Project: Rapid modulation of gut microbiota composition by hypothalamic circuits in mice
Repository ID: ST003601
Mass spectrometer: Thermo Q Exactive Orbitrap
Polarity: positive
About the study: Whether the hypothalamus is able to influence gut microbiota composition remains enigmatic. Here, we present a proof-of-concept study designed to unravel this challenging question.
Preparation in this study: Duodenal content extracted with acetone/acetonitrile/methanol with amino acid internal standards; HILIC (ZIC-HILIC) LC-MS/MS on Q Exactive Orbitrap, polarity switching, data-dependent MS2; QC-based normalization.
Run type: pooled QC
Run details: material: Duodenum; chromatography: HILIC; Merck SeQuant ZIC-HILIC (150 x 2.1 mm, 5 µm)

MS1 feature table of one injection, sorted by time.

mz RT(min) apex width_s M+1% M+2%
60.0810 0.10 2.7e5 12 - -
62.0603 0.16 2.0e5 19 - -
758.5677 0.32 3.4e4 33 - -
64.0160 0.38 9.2e5 26 - -
79.9898 0.38 4.4e5 33 - -
61.0399 0.38 2.5e5 26 - -
104.1069 0.38 2.3e5 32 - -
131.1203 0.43 3.3e4 48 - -
345.2308 0.49 4.3e4 33 - -
208.9182 0.49 4.3e4 38 - -
477.3090 0.49 3.2e4 46 - -
182.0092 0.49 2.9e4 39 - -
95.0644 0.49 2.7e4 19 - -
105.0423 0.54 1.0e6 39 - -
64.0160 0.54 9.3e5 16 - -
88.0757 0.54 5.1e5 39 - -
123.0552 0.54 4.7e5 42 - -
60.0810 0.54 3.3e5 43 - -
62.0603 0.54 2.7e5 23 - -
306.2787 0.54 9.8e4 39 - -
114.0702 0.54 5.4e4 69 - -
226.1647 0.54 4.6e4 46 - -
409.3136 0.54 4.3e4 49 - -
87.0552 0.54 4.0e4 52 - -
230.2112 0.54 3.5e4 48 - -
269.1070 0.54 3.3e4 36 - -
234.0767 0.54 2.6e4 29 - -
76.0393 0.59 4.2e5 23 - -
310.3100 0.59 4.9e4 109 - -
330.2787 0.59 3.5e4 46 - -
180.0878 0.59 3.4e4 23 - -
132.0965 0.59 2.8e4 23 - -
503.5008 0.59 2.7e4 46 - -
134.1061 0.59 2.5e4 48 - -
81.0481 0.65 4.7e4 26 - -
92.0368 0.65 4.1e4 52 - -
136.0757 0.65 3.7e4 33 - -
203.1389 0.65 3.7e4 33 - -
94.0525 0.70 4.4e5 46 - -
189.0804 0.70 3.7e4 45 - -
140.0706 0.70 3.2e4 39 - -
182.0923 0.70 2.9e4 48 - -
214.2527 0.70 2.5e4 48 - -
81.0258 0.81 4.2e4 23 - -
81.0647 0.81 4.2e4 20 - -
400.3204 0.81 2.6e4 52 - -
634.5399 0.86 7.2e5 13 - -
520.5081 0.92 1.3e6 13 36 -
369.3511 0.92 7.8e5 13 - -
353.2682 0.92 7.2e5 10 - -
372.3104 0.92 6.8e5 10 - -
355.2838 0.92 5.1e5 13 - -
388.3048 0.92 2.3e5 13 - -
279.2316 0.92 1.7e5 13 - -
312.2892 0.92 1.1e5 23 - -
95.0855 0.92 8.4e4 10 - -
377.3231 0.92 8.1e4 49 - -
200.1645 0.92 6.7e4 30 - -
121.0648 0.98 1.3e6 13 - -
324.2894 0.98 8.9e5 13 - -
171.1491 0.98 5.8e5 17 8 -
105.0699 0.98 5.2e5 20 - -
139.1117 0.98 3.2e5 10 - -
300.2894 0.98 2.9e5 20 - -
118.0651 0.98 2.8e5 27 - -
369.2632 0.98 2.7e5 14 - -
179.0636 0.98 2.5e5 49 - -
180.1017 0.98 2.4e5 10 - -
326.3048 0.98 2.0e5 23 - -
210.1123 0.98 1.8e5 27 - -
321.2418 0.98 1.6e5 17 - -
251.1851 0.98 1.3e5 20 - -
297.2421 0.98 1.3e5 17 - -
83.0493 0.98 6.0e4 17 - -
91.0535 0.98 5.4e4 13 - -
84.0574 1.03 9.8e5 17 - -
60.0447 1.03 9.0e5 14 - -
261.1265 1.03 8.3e5 10 - -
130.0499 1.03 7.4e5 14 - -
427.3243 1.03 6.9e5 14 - -
102.0913 1.03 6.8e5 174 - -
256.1752 1.03 5.2e5 20 - -
300.2013 1.03 4.3e5 17 - -
83.0807 1.03 3.6e5 14 - -
239.1487 1.03 3.4e5 23 - -
356.2532 1.03 3.2e5 13 - -
226.1436 1.03 3.1e5 10 - -
273.1805 1.03 3.0e5 10 - -
344.2276 1.03 2.9e5 17 - -
83.0402 1.03 2.8e5 99 - -
291.1698 1.03 2.4e5 10 - -
432.2806 1.03 2.1e5 14 26 -
358.2330 1.03 1.9e5 10 - -
520.3305 1.03 1.9e5 20 - -
144.0655 1.03 1.8e5 14 - -
85.0841 1.03 1.6e5 68 - -
83.0651 1.03 1.5e5 20 - -
229.1545 1.03 1.5e5 20 - -
476.3068 1.03 1.5e5 14 - -
173.0921 1.03 1.2e5 17 - -
196.1332 1.03 1.1e5 27 - -
102.0662 1.03 9.7e4 30 - -
114.0551 1.03 7.3e4 53 - -
186.1487 1.03 6.7e4 17 - -
182.1175 1.03 5.5e4 33 - -
280.2633 1.03 4.1e4 30 - -
210.1487 1.09 1.1e6 13 14 -
219.0797 1.09 5.1e5 17 - -
181.1334 1.09 2.1e5 24 - -
413.2752 1.09 1.7e5 10 - -
208.1332 1.09 1.3e5 13 - -
300.1915 1.09 9.1e4 13 - -
216.1957 1.09 7.6e4 20 - -
215.1389 1.15 1.0e6 13 - -
201.1233 1.15 1.0e6 13 - -
136.1120 1.15 3.8e5 10 - -
144.1019 1.15 2.9e5 17 - -
112.0757 1.15 1.5e5 33 - -
167.1178 1.15 5.8e4 118 - -
203.1024 1.15 4.8e4 17 - -
222.1487 1.15 4.7e4 69 - -
157.0971 1.15 3.5e4 20 - -
217.1181 1.20 2.4e5 20 - -
296.1350 1.20 1.5e5 13 - -
150.0913 1.20 1.3e5 13 - -
130.0611 1.20 1.2e5 13 - -
166.1226 1.20 7.1e4 30 - -
156.1019 1.20 4.1e4 20 - -
88.0393 1.26 1.0e6 26 - -
516.2987 1.26 4.2e5 16 32 -
71.0604 1.26 3.6e5 10 - -
146.0964 1.26 3.1e5 10 - -
123.0852 1.26 2.7e5 17 - -
174.1276 1.26 2.5e5 27 - -
480.2772 1.26 1.8e5 30 - -
170.1174 1.26 1.1e5 56 - -
111.0917 1.26 8.4e4 20 - -
108.0808 1.26 8.1e4 20 - -
123.0995 1.26 5.8e4 20 - -
116.1071 1.26 4.7e4 16 - -
150.1277 1.26 4.7e4 20 - -
209.1381 1.26 4.4e4 23 - -
199.1804 1.26 3.6e4 20 - -
158.0963 1.31 6.1e5 13 - -
180.1017 1.31 2.9e5 13 - -
228.1592 1.31 2.7e5 20 - -
123.0183 1.31 2.5e5 26 - -
303.1693 1.31 2.2e5 13 27 -
285.2168 1.31 1.6e5 27 - -
357.2633 1.31 1.3e5 13 - -
638.3465 1.31 1.3e5 20 - -
154.0862 1.31 1.1e5 40 - -
389.2547 1.31 9.8e4 33 - -
112.0869 1.31 8.5e4 20 - -
375.2741 1.31 8.2e4 13 - -
164.1070 1.31 5.1e4 16 - -
178.1589 1.31 4.5e4 20 - -
242.1384 1.37 1.5e6 13 - -
256.1541 1.37 4.8e5 26 - -
114.0914 1.37 2.2e5 37 - -
305.1857 1.37 2.1e5 10 - -
268.1541 1.37 1.6e5 16 - -
339.2526 1.37 1.2e5 10 - -
144.0807 1.37 9.3e4 16 - -
196.0968 1.37 8.3e4 23 - -
126.0913 1.37 7.5e4 60 - -
110.0545 1.37 3.0e4 20 - -
212.1490 1.42 9.4e5 13 - -
140.1069 1.42 8.4e5 13 - -
74.0964 1.42 8.3e5 33 - -
104.0706 1.42 7.2e5 170 - -
563.2646 1.42 5.4e5 10 - -
346.1788 1.42 4.7e5 10 - -
64.0160 1.42 4.1e5 52 - -
105.0423 1.42 3.5e5 16 - -
98.0600 1.42 3.4e5 284 - -
79.9898 1.42 2.4e5 16 - -
182.0811 1.42 6.7e4 92 - -
96.0443 1.42 3.5e4 26 - -
256.1752 1.48 1.3e6 13 - -
424.3052 1.48 1.2e6 13 - -
239.1485 1.48 1.1e6 13 - -
151.0964 1.48 7.8e5 16 - -
356.2537 1.48 7.4e5 13 - -
160.0967 1.48 6.0e5 20 - -
168.1229 1.48 6.0e5 13 - -
360.1944 1.48 4.4e5 20 - -
273.1805 1.48 3.9e5 13 - -
392.2174 1.48 3.2e5 20 - -
259.1650 1.48 2.8e5 16 - -
146.0812 1.48 2.7e5 13 - -
158.0811 1.48 1.9e5 20 - -
299.1387 1.48 1.5e5 23 - -
224.1280 1.48 1.4e5 16 - -
369.3512 1.48 1.1e5 26 - -
164.0375 1.48 7.7e4 16 - -
203.1389 1.48 7.5e4 56 - -
237.1483 1.48 6.9e4 23 - -
292.2267 1.48 6.4e4 23 - -
142.0862 1.48 6.4e4 76 - -
